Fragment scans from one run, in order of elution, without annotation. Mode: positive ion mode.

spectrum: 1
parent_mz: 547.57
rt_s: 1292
peak_mz: [473.526,455.364,313.322,311.329,309.078,295.162,293.245,291.082,257.116,251.155,238.996,237.269,221.238,218.090,216.817,190.955,185.015,163.186,159.201]
intensity: [363,51,222,148,93,38,274,29,174,108,134,1000,150,28,58,26,42,50,24]

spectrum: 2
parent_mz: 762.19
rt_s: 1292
peak_mz: [745.106,744.135,743.174,730.378,726.514,668.543,667.341,662.669,637.753,636.716,635.640,626.940,621.585,619.547,610.024,609.232,601.081,591.372,590.523,589.315,588.209,573.485,572.452,571.783,567.266,565.350,547.710,519.483,505.902,467.276,431.142,415.215,352.840,301.138,282.110,265.087]
intensity: [422,866,705,43,83,58,93,50,41,49,41,51,51,60,54,63,46,70,37,51,37,587,1000,148,73,59,85,40,41,75,48,52,40,83,37,35]

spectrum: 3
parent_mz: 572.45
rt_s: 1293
peak_mz: [554.623,516.570,499.319,498.424,497.456,456.133,387.308,367.355,365.299,360.683,318.842,317.361,316.307,315.183,314.347,313.269,311.238,300.340,299.063,270.316,262.969,260.149,259.261,257.166,243.150,242.175,239.101,224.135,221.110,217.101,213.222,201.001,199.013,198.052,196.193,173.202]
intensity: [78,98,58,141,50,233,35,70,39,89,79,97,37,206,1000,741,526,100,170,111,51,50,106,116,47,125,31,59,88,51,102,70,31,53,111,261]

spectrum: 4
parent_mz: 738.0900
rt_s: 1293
peak_mz: [719.927,719.039,718.265,612.451,611.513,548.441,547.480]
intensity: [646,616,202,20,51,1000,773]

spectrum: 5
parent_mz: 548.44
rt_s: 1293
peak_mz: [491.514,474.563,455.659,364.446,349.041,314.286,313.222,294.308,257.974,247.285,239.064,238.234,237.234,233.211,231.247,223.184,220.190,219.275,191.237,173.223,170.906,164.149,163.162,161.047,156.999,154.149,153.160,150.093]
intensity: [28,166,64,42,51,23,73,83,49,23,35,653,1000,20,24,27,312,226,68,28,31,82,115,107,22,27,48,81]

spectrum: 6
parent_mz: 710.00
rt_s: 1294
peak_mz: [693.419,692.566,691.413,690.582,681.237,678.467,675.584,664.304,662.776,654.107,653.338,648.592,640.603,634.250,631.607,627.019,613.349,612.605,611.314,610.417,609.189,604.107,603.247,584.496,583.433,577.911,576.600,571.620,568.905,537.153,531.253,499.414,474.343,472.273,445.451,375.356]
intensity: [145,192,82,487,82,179,98,121,107,97,87,66,83,71,75,76,93,179,211,116,86,159,203,376,1000,89,81,78,119,201,94,80,95,90,86,72]

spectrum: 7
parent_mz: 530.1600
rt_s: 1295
peak_mz: [512.987,511.979,511.102,503.258,502.334,501.136,495.281,494.179,487.264,486.139,477.393,459.170,351.214,350.201,349.244,333.230,332.216,331.205,276.262,259.202,258.141,257.123,241.221,240.144,239.214,230.096,216.140,215.214,161.168]
intensity: [454,197,67,254,49,79,216,344,30,21,20,24,1000,256,89,171,79,29,26,220,214,140,93,47,38,22,35,33,21]

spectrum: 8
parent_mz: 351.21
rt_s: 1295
peak_mz: [333.226,277.203,259.141,258.193,241.109,240.108,231.138,230.180,217.073,202.871,199.191,185.219,175.142,173.032,163.192,161.114,159.065,157.087,149.043,147.046,145.158,133.049,121.098,119.103]
intensity: [162,37,1000,107,423,37,127,21,31,20,25,29,129,44,85,229,22,21,37,42,23,27,28,24]

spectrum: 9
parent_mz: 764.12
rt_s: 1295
peak_mz: [762.509,750.461,747.091,745.961,744.856,731.170,728.614,727.174,720.774,718.626,710.212,703.220,683.360,665.463,639.274,623.513,621.518,601.114,592.503,591.510,590.466,576.315,575.575,574.459,573.504,572.900,549.596,548.500,547.571,545.631,501.497,500.480,486.372,477.051,368.656,313.356]
intensity: [30,38,192,830,383,50,45,57,36,76,45,30,80,28,27,159,75,47,43,89,35,34,206,1000,198,64,32,31,77,61,31,168,165,31,30,29]

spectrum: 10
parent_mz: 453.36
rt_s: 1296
peak_mz: [436.411,435.321,340.286,323.274,322.277,209.092]
intensity: [257,1000,30,36,194,49]

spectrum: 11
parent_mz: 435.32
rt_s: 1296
peak_mz: [418.237,417.294,339.288,337.303,336.171,323.258,322.219,321.257,228.108,227.163,226.158,210.118,209.086,208.132]
intensity: [27,99,79,25,142,214,1000,96,25,26,137,53,204,32]

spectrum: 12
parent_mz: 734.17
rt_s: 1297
peak_mz: [716.898,716.285,715.464,714.597,609.543,608.535,607.444,593.639,592.567,591.425,545.506,406.444]
intensity: [271,40,76,46,1000,458,585,35,32,53,415,21]

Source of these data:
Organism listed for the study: Uncultured marine microbial community
Instrument: LTQ
Study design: Intact polar lipids were extracted from marine particulate organic matter collected in the water column of a Pacific Ocean trench region. Runs are labelled by sampling depth and ionization mode.
This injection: setting: water column depth 140 m; method: positive ionization, LTQ; extract: intact polar lipids; material: marine particulate organic matter
Title: Intact Polar Lipids from Marine Particulate Org Surface
